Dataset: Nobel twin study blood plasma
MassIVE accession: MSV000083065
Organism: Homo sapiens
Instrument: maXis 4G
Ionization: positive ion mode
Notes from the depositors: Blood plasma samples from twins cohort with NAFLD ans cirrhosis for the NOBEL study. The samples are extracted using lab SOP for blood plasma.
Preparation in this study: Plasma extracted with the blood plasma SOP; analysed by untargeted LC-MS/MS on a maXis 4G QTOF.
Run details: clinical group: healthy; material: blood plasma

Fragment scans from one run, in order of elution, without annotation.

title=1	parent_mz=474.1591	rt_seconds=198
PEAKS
84.081 / 77; 130.073 / 96;
131.088 / 85; 142.050 / 98;
161.061 / 79; 175.072 / 90;
183.083 / 67; 189.013 / 92;
189.054 / 65; 190.106 / 63;
197.053 / 77; 197.085 / 63;
219.022 / 67; 219.114 / 121;
236.938 / 79; 237.026 / 106;
239.130 / 85; 249.160 / 79;
249.980 / 136; 250.158 / 88;
276.121 / 63; 276.970 / 67;
279.158 / 77; 283.120 / 69;
285.187 / 73; 297.163 / 75;
298.122 / 102; 298.954 / 81;
300.071 / 96; 340.200 / 94;
349.123 / 67; 350.881 / 102;
417.156 / 71; 437.044 / 71;
454.988 / 71; 474.161 / 999

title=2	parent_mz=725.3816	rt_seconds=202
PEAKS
86.095 / 232; 110.072 / 244;
113.083 / 244; 117.057 / 262;
129.102 / 428; 138.054 / 232;
217.083 / 404; 245.196 / 369;
269.161 / 297; 277.158 / 274;
300.187 / 315; 313.067 / 232;
347.920 / 286; 349.190 / 274;
374.143 / 381; 422.144 / 297;
435.484 / 238; 445.740 / 280;
448.073 / 238; 452.218 / 446;
452.791 / 250; 457.142 / 268;
508.472 / 286; 510.784 / 286;
519.782 / 404; 584.397 / 274;
589.977 / 238; 626.412 / 244;
627.000 / 416; 653.961 / 422;
665.566 / 274; 666.795 / 268;
668.932 / 333; 703.574 / 262;
714.371 / 381; 725.385 / 999

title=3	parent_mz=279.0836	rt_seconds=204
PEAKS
85.062 / 52; 105.034 / 57;
121.066 / 52; 123.117 / 116;
129.050 / 56; 132.082 / 39;
133.085 / 48; 143.098 / 50;
144.082 / 35; 147.050 / 45;
150.028 / 41; 165.089 / 82;
170.056 / 52; 171.109 / 54;
179.001 / 44; 179.026 / 63;
181.048 / 45; 183.059 / 35;
196.838 / 40; 204.093 / 61;
208.813 / 123; 215.971 / 36;
217.125 / 45; 224.923 / 44;
232.119 / 49; 233.009 / 61;
233.087 / 71; 233.113 / 47;
234.934 / 40; 245.224 / 50;
248.895 / 38; 254.944 / 44;
257.014 / 47; 261.073 / 316;
270.001 / 54; 279.086 / 999

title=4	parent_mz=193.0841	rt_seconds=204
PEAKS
94.066 / 262; 99.002 / 146;
106.058 / 201; 111.040 / 104;
115.073 / 140; 123.076 / 207;
125.018 / 250; 130.065 / 146;
135.002 / 177; 148.076 / 999;
149.074 / 207; 151.134 / 256;
152.037 / 292; 157.087 / 244;
164.072 / 244; 176.059 / 268;
178.022 / 122; 193.082 / 926

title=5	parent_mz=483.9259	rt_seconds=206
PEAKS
86.096 / 999; 106.989 / 130;
118.062 / 141; 122.073 / 162;
123.057 / 133; 132.103 / 883;
159.093 / 328; 166.094 / 133;
179.094 / 216; 185.120 / 151;
228.132 / 242; 233.050 / 137;
262.170 / 159; 267.066 / 170;
267.163 / 141; 281.152 / 137;
284.155 / 137; 300.193 / 173;
306.154 / 216; 310.179 / 180;
322.192 / 180; 353.219 / 151;
366.104 / 130; 372.221 / 206;
382.701 / 184; 390.935 / 141;
395.216 / 130; 416.724 / 141;
431.183 / 173; 463.562 / 137;
470.510 / 130; 480.178 / 177;
481.297 / 170; 481.992 / 144

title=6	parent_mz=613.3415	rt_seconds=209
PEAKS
129.103 / 100; 148.047 / 71;
167.081 / 94; 170.129 / 71;
173.059 / 83; 173.128 / 63;
186.083 / 128; 218.084 / 61;
243.913 / 69; 244.131 / 61;
248.902 / 69; 255.156 / 63;
268.982 / 65; 305.952 / 120;
312.127 / 63; 317.193 / 71;
329.157 / 77; 332.978 / 87;
364.096 / 81; 375.021 / 87;
383.100 / 61; 409.185 / 73;
422.039 / 75; 423.020 / 67;
423.441 / 65; 439.215 / 77;
458.949 / 65; 467.106 / 75;
467.130 / 63; 542.607 / 126;
573.780 / 75; 577.277 / 85;
590.858 / 65; 593.352 / 71;
611.076 / 83; 613.338 / 999

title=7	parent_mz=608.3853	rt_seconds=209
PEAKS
100.117 / 238; 119.044 / 286;
133.086 / 347; 136.079 / 299;
149.061 / 225; 160.983 / 219;
173.128 / 238; 184.047 / 231;
185.116 / 244; 193.115 / 256;
198.084 / 311; 200.964 / 231;
221.142 / 213; 259.131 / 280;
266.052 / 238; 297.185 / 360;
334.974 / 225; 353.211 / 487;
396.256 / 219; 428.025 / 323;
434.175 / 225; 448.240 / 262;
459.792 / 238; 484.072 / 292;
490.718 / 280; 493.784 / 286;
501.480 / 231; 514.261 / 280;
519.775 / 238; 557.437 / 317;
560.228 / 250; 562.917 / 219;
591.375 / 402; 592.372 / 231;
596.210 / 231; 608.388 / 999

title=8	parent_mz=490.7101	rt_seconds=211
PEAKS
86.095 / 67; 93.044 / 45;
110.070 / 275; 130.062 / 54;
131.068 / 35; 138.072 / 34;
151.104 / 39; 171.093 / 35;
178.091 / 42; 190.054 / 43;
195.085 / 39; 202.114 / 42;
229.034 / 38; 252.057 / 50;
256.090 / 36; 270.001 / 51;
276.014 / 33; 309.130 / 43;
311.113 / 80; 336.063 / 33;
358.112 / 39; 369.103 / 34;
381.054 / 42; 392.144 / 34;
410.657 / 34; 419.653 / 38;
422.190 / 39; 425.668 / 34;
434.166 / 118; 435.083 / 36;
436.132 / 50; 467.198 / 46;
477.155 / 48; 479.966 / 36;
484.214 / 40; 490.713 / 999

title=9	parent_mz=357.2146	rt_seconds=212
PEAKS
81.068 / 62; 84.081 / 49;
95.086 / 49; 99.043 / 46;
102.092 / 68; 115.038 / 72;
123.116 / 260; 143.094 / 352;
145.048 / 123; 159.064 / 205;
176.096 / 60; 184.134 / 44;
202.106 / 294; 216.123 / 631;
217.129 / 57; 250.154 / 999;
263.162 / 51; 324.217 / 46;
357.214 / 865

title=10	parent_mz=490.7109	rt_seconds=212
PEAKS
81.069 / 60; 86.094 / 71;
87.058 / 97; 110.071 / 546;
120.079 / 81; 165.081 / 67;
166.010 / 64; 170.060 / 60;
174.108 / 59; 225.049 / 64;
228.025 / 69; 235.024 / 73;
235.111 / 60; 246.016 / 62;
276.058 / 60; 304.062 / 80;
306.083 / 62; 313.197 / 57;
314.137 / 64; 318.122 / 124;
320.016 / 60; 324.144 / 60;
327.827 / 92; 346.120 / 76;
348.103 / 60; 354.100 / 64;
354.154 / 73; 388.656 / 81;
397.096 / 59; 411.174 / 80;
419.151 / 69; 434.174 / 102;
436.129 / 90; 481.699 / 137;
484.165 / 62; 490.715 / 999

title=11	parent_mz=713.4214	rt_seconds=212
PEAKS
84.078 / 103; 110.072 / 105;
123.117 / 297; 124.120 / 124;
136.040 / 74; 154.094 / 76;
155.082 / 72; 157.101 / 105;
159.067 / 88; 202.119 / 74;
212.149 / 76; 216.125 / 601;
217.129 / 319; 242.138 / 160;
247.125 / 89; 285.166 / 79;
298.204 / 141; 299.113 / 149;
406.210 / 76; 430.256 / 86;
457.202 / 76; 466.163 / 86;
472.243 / 91; 482.272 / 74;
499.309 / 81; 535.340 / 74;
652.333 / 79; 655.545 / 91;
656.143 / 88; 661.528 / 77;
694.926 / 103; 704.807 / 122;
709.793 / 84; 709.957 / 77;
710.074 / 72; 713.417 / 999

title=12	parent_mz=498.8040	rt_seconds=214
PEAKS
80.953 / 495; 88.041 / 336;
129.102 / 405; 130.064 / 623;
147.117 / 307; 159.066 / 831;
173.094 / 317; 184.074 / 366;
188.983 / 415; 202.106 / 376;
216.123 / 999; 237.098 / 386;
268.986 / 386; 285.176 / 633;
287.133 / 534; 297.797 / 336;
310.159 / 326; 313.165 / 336;
322.279 / 386; 326.963 / 356;
328.969 / 405; 342.225 / 346;
353.126 / 336; 378.216 / 584;
381.957 / 415; 390.165 / 386;
391.744 / 396; 430.068 / 386;
441.248 / 326; 447.190 / 396;
450.193 / 356; 454.728 / 415;
457.053 / 366; 474.861 / 396;
495.068 / 435; 498.805 / 821

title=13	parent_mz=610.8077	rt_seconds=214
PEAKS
84.080 / 204; 139.046 / 249;
181.117 / 229; 184.071 / 239;
216.011 / 179; 242.200 / 189;
245.187 / 253; 265.123 / 209;
267.057 / 204; 275.962 / 189;
285.185 / 184; 301.107 / 184;
327.029 / 263; 333.083 / 229;
336.991 / 194; 359.088 / 184;
370.096 / 204; 371.924 / 204;
385.797 / 194; 398.900 / 194;
407.250 / 209; 409.270 / 288;
410.991 / 249; 415.201 / 199;
427.847 / 209; 484.237 / 189;
489.158 / 219; 498.812 / 999;
499.294 / 338; 504.096 / 184;
509.223 / 224; 533.290 / 189;
539.947 / 283; 596.279 / 343;
607.330 / 383; 607.833 / 224

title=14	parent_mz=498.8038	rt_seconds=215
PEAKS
86.102 / 192; 120.084 / 205;
123.113 / 149; 147.116 / 145;
159.089 / 149; 164.010 / 158;
202.102 / 248; 216.118 / 226;
225.180 / 175; 230.935 / 179;
235.134 / 162; 238.972 / 162;
240.093 / 179; 252.128 / 166;
257.077 / 158; 268.991 / 175;
279.811 / 162; 316.170 / 141;
324.959 / 188; 327.230 / 145;
354.010 / 149; 361.802 / 154;
374.855 / 179; 385.079 / 184;
391.750 / 260; 404.990 / 179;
419.043 / 196; 436.300 / 145;
439.085 / 158; 440.405 / 149;
441.167 / 162; 484.135 / 171;
484.239 / 230; 484.744 / 158;
496.204 / 158; 498.798 / 999

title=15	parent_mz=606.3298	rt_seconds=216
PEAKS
86.096 / 74; 132.103 / 111;
159.092 / 263; 201.122 / 48;
225.172 / 92; 242.200 / 48;
245.189 / 129; 246.190 / 51;
270.189 / 67; 283.181 / 59;
324.140 / 62; 332.216 / 65;
361.685 / 54; 362.193 / 57;
372.212 / 43; 379.252 / 58;
380.264 / 56; 405.207 / 108;
407.252 / 218; 408.259 / 136;
426.735 / 64; 427.225 / 41;
440.720 / 58; 475.234 / 153;
484.245 / 81; 484.734 / 46;
485.242 / 48; 531.779 / 125;
532.275 / 131; 540.780 / 129;
541.207 / 47; 565.344 / 48;
593.330 / 43; 597.324 / 98;
597.835 / 44; 606.331 / 999

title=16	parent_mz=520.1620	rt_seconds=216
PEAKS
86.031 / 153; 86.095 / 131;
97.029 / 182; 106.971 / 117;
121.066 / 142; 127.036 / 259;
154.068 / 999; 160.098 / 128;
173.091 / 120; 191.074 / 328;
202.064 / 219; 217.010 / 150;
227.065 / 190; 240.919 / 139;
264.055 / 445; 273.119 / 113;
275.080 / 146; 282.068 / 303;
288.143 / 146; 296.163 / 120;
299.107 / 248; 303.974 / 113;
311.055 / 117; 329.088 / 135;
331.135 / 128; 373.125 / 139;
392.114 / 142; 405.774 / 153;
409.955 / 117; 410.143 / 150;
411.124 / 150; 439.077 / 215;
459.003 / 120; 507.491 / 204;
516.504 / 128; 518.302 / 131

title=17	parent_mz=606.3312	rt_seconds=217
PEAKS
86.094 / 154; 110.070 / 121;
173.014 / 67; 176.915 / 67;
184.071 / 59; 197.087 / 85;
197.955 / 70; 242.191 / 55;
245.182 / 96; 246.188 / 60;
249.107 / 85; 262.043 / 56;
268.969 / 54; 273.155 / 75;
307.972 / 60; 405.736 / 70;
417.170 / 78; 429.149 / 52;
434.991 / 66; 435.720 / 59;
441.732 / 59; 446.373 / 56;
475.234 / 80; 484.254 / 112;
498.794 / 126; 499.311 / 96;
501.579 / 60; 509.183 / 65;
526.792 / 60; 531.783 / 69;
542.772 / 59; 560.294 / 52;
567.370 / 97; 567.678 / 54;
603.612 / 66; 606.331 / 999

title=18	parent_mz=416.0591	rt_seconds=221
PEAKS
123.116 / 147; 133.087 / 219;
154.018 / 131; 156.077 / 111;
170.057 / 151; 173.130 / 155;
175.118 / 111; 183.043 / 999;
184.001 / 111; 187.081 / 191;
189.012 / 163; 201.044 / 207;
202.061 / 131; 202.106 / 179;
206.063 / 139; 222.028 / 135;
247.060 / 143; 247.109 / 147;
255.089 / 115; 261.095 / 163;
262.996 / 760; 272.947 / 119;
298.991 / 163; 299.148 / 155;
300.135 / 223; 305.973 / 171;
306.043 / 215; 307.034 / 163;
337.858 / 123; 357.274 / 115;
372.451 / 119; 373.112 / 159;
393.092 / 127; 396.093 / 131;
399.209 / 171; 414.181 / 131

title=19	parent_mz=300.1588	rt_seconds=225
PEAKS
99.043 / 118; 100.991 / 82;
103.095 / 118; 107.087 / 123;
111.084 / 115; 119.019 / 102;
124.123 / 107; 132.000 / 93;
157.108 / 137; 161.057 / 93;
165.019 / 137; 181.097 / 96;
183.089 / 102; 187.006 / 88;
196.102 / 91; 197.069 / 91;
211.091 / 91; 211.122 / 129;
212.129 / 85; 225.106 / 112;
225.150 / 137; 226.108 / 102;
227.082 / 99; 240.127 / 112;
242.109 / 91; 257.134 / 102;
270.096 / 99; 270.146 / 80;
271.143 / 203; 272.151 / 135;
279.105 / 93; 280.147 / 137;
281.091 / 99; 281.190 / 115;
284.128 / 91; 300.156 / 999

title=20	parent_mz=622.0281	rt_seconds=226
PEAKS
84.085 / 17; 87.055 / 16;
125.991 / 33; 129.105 / 26;
185.946 / 16; 212.913 / 21;
225.926 / 17; 227.927 / 57;
229.918 / 16; 243.938 / 29;
245.938 / 43; 246.919 / 26;
247.939 / 22; 267.943 / 56;
269.936 / 32; 274.930 / 28;
285.959 / 21; 287.947 / 18;
289.941 / 32; 290.928 / 17;
292.936 / 17; 309.952 / 27;
311.948 / 25; 331.949 / 33;
336.945 / 21; 351.958 / 32;
373.962 / 23; 391.980 / 18;
411.987 / 16; 455.984 / 30;
475.997 / 30; 477.994 / 89;
512.605 / 21; 540.010 / 128;
558.015 / 54; 622.030 / 999

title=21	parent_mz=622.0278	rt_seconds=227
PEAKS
104.107 / 19; 125.993 / 35;
190.931 / 15; 199.087 / 27;
204.968 / 13; 211.152 / 17;
212.915 / 34; 227.926 / 72;
232.920 / 16; 245.934 / 44;
248.912 / 24; 249.944 / 14;
254.921 / 14; 269.935 / 17;
270.000 / 13; 287.943 / 14;
289.947 / 41; 291.936 / 18;
292.921 / 20; 325.088 / 15;
331.952 / 33; 352.945 / 16;
353.950 / 22; 388.014 / 16;
413.983 / 32; 414.962 / 16;
416.970 / 14; 419.040 / 14;
455.984 / 19; 475.992 / 27;
476.986 / 13; 483.022 / 14;
534.478 / 15; 540.003 / 109;
558.025 / 28; 622.029 / 999

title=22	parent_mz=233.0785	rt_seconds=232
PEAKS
84.962 / 97; 95.083 / 106;
96.079 / 147; 109.063 / 94;
109.100 / 127; 113.096 / 91;
125.986 / 177; 126.007 / 94;
129.045 / 115; 130.969 / 112;
131.047 / 56; 133.035 / 94;
137.131 / 68; 143.002 / 68;
143.997 / 97; 144.960 / 82;
144.992 / 74; 148.975 / 124;
150.932 / 112; 159.105 / 82;
162.008 / 97; 163.027 / 112;
175.076 / 74; 185.115 / 115;
197.127 / 106; 203.069 / 103;
209.962 / 97; 211.064 / 115;
215.129 / 77; 223.088 / 100;
229.025 / 68; 233.080 / 999

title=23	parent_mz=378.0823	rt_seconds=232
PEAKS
118.937 / 148; 121.104 / 190;
123.018 / 134; 131.002 / 200;
132.098 / 116; 133.967 / 134;
145.050 / 113; 165.018 / 130;
183.081 / 116; 186.044 / 155;
186.989 / 193; 189.061 / 151;
197.075 / 204; 198.970 / 134;
204.143 / 144; 205.130 / 141;
206.135 / 116; 215.042 / 144;
223.033 / 215; 225.080 / 134;
234.019 / 179; 241.030 / 113;
256.013 / 113; 292.038 / 106;
295.042 / 123; 298.125 / 577;
301.115 / 123; 307.878 / 134;
311.181 / 144; 316.107 / 162;
343.183 / 106; 360.999 / 144;
361.182 / 141; 375.270 / 141;
376.271 / 169; 378.081 / 999

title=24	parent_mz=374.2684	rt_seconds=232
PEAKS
133.076 / 52; 135.040 / 59;
148.050 / 590; 148.086 / 270;
176.082 / 999; 177.086 / 219;
191.074 / 40; 372.158 / 821;
374.268 / 500

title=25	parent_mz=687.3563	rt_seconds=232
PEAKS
132.083 / 224; 159.093 / 184;
168.040 / 199; 184.066 / 219;
202.084 / 164; 223.008 / 239;
229.154 / 462; 249.156 / 159;
250.150 / 174; 269.092 / 229;
291.038 / 298; 319.061 / 164;
324.131 / 204; 342.166 / 214;
344.022 / 169; 357.140 / 174;
390.051 / 219; 402.930 / 169;
425.220 / 169; 426.225 / 209;
430.090 / 239; 438.243 / 189;
527.687 / 239; 549.018 / 164;
551.310 / 174; 599.521 / 169;
607.328 / 184; 608.838 / 253;
609.567 / 194; 622.312 / 253;
627.831 / 194; 640.206 / 209;
643.153 / 184; 665.997 / 323;
678.348 / 363; 687.353 / 999

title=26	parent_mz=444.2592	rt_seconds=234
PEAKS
102.053 / 38; 110.034 / 49;
114.959 / 37; 129.047 / 41;
130.066 / 51; 151.076 / 90;
158.925 / 42; 159.064 / 95;
160.068 / 42; 169.089 / 50;
173.078 / 138; 177.121 / 59;
189.018 / 56; 197.126 / 67;
200.099 / 44; 216.122 / 332;
226.966 / 61; 230.144 / 250;
231.139 / 56; 239.090 / 51;
267.077 / 41; 269.151 / 69;
286.949 / 45; 302.102 / 40;
304.189 / 42; 311.196 / 50;
327.154 / 38; 373.913 / 41;
384.111 / 41; 402.960 / 49;
408.166 / 40; 421.721 / 59;
429.165 / 54; 441.235 / 40;
441.707 / 37; 444.260 / 999

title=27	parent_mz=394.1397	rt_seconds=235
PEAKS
83.020 / 113; 84.962 / 81;
109.063 / 98; 123.026 / 98;
123.084 / 75; 130.935 / 98;
131.086 / 84; 152.000 / 124;
171.113 / 66; 195.089 / 84;
207.008 / 75; 211.064 / 107;
213.018 / 101; 226.123 / 107;
230.088 / 55; 236.985 / 69;
238.046 / 55; 241.158 / 87;
242.917 / 141; 252.074 / 64;
272.823 / 101; 277.139 / 95;
285.126 / 90; 303.108 / 58;
320.975 / 84; 337.193 / 72;
348.682 / 121; 351.207 / 72;
356.862 / 66; 356.884 / 52;
360.165 / 55; 364.161 / 110;
375.195 / 87; 394.143 / 999

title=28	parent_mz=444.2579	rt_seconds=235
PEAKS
84.082 / 93; 98.975 / 96;
102.056 / 74; 118.067 / 84;
121.031 / 81; 123.116 / 110;
124.049 / 84; 124.118 / 79;
145.048 / 79; 159.063 / 361;
163.057 / 110; 189.084 / 84;
191.065 / 79; 197.088 / 84;
216.123 / 433; 217.127 / 93;
230.140 / 289; 231.149 / 76;
239.120 / 98; 247.132 / 86;
252.977 / 84; 255.144 / 100;
268.070 / 74; 278.030 / 93;
288.850 / 110; 314.106 / 81;
317.149 / 79; 327.091 / 74;
338.975 / 108; 362.979 / 96;
377.165 / 84; 423.194 / 88;
427.160 / 103; 429.121 / 110;
442.155 / 79; 444.259 / 999

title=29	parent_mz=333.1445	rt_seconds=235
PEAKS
84.080 / 106; 85.062 / 134;
94.063 / 120; 117.968 / 134;
124.121 / 126; 129.066 / 115;
134.097 / 101; 136.078 / 147;
138.055 / 169; 143.095 / 131;
145.043 / 292; 148.077 / 117;
150.089 / 115; 154.001 / 109;
154.071 / 104; 156.982 / 106;
162.090 / 158; 173.078 / 123;
174.094 / 128; 174.114 / 101;
184.008 / 104; 186.093 / 145;
187.087 / 142; 188.068 / 109;
189.001 / 98; 189.100 / 101;
190.081 / 126; 211.022 / 115;
212.091 / 112; 215.118 / 273;
216.100 / 259; 217.080 / 115;
285.129 / 164; 315.136 / 164;
331.216 / 295; 333.149 / 999

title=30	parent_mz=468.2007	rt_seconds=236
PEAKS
86.094 / 244; 113.015 / 108;
139.111 / 104; 152.036 / 101;
159.064 / 158; 178.082 / 108;
179.103 / 151; 184.080 / 219;
189.044 / 101; 191.087 / 367;
204.095 / 244; 205.039 / 137;
212.036 / 176; 217.006 / 126;
219.116 / 999; 221.027 / 108;
221.119 / 133; 238.139 / 162;
249.046 / 101; 255.213 / 104;
259.001 / 133; 289.132 / 111;
292.173 / 111; 310.954 / 119;
313.066 / 115; 313.212 / 122;
347.018 / 111; 352.077 / 155;
353.209 / 101; 361.108 / 133;
369.024 / 140; 370.993 / 111;
405.233 / 101; 426.145 / 126;
445.290 / 158; 468.204 / 679
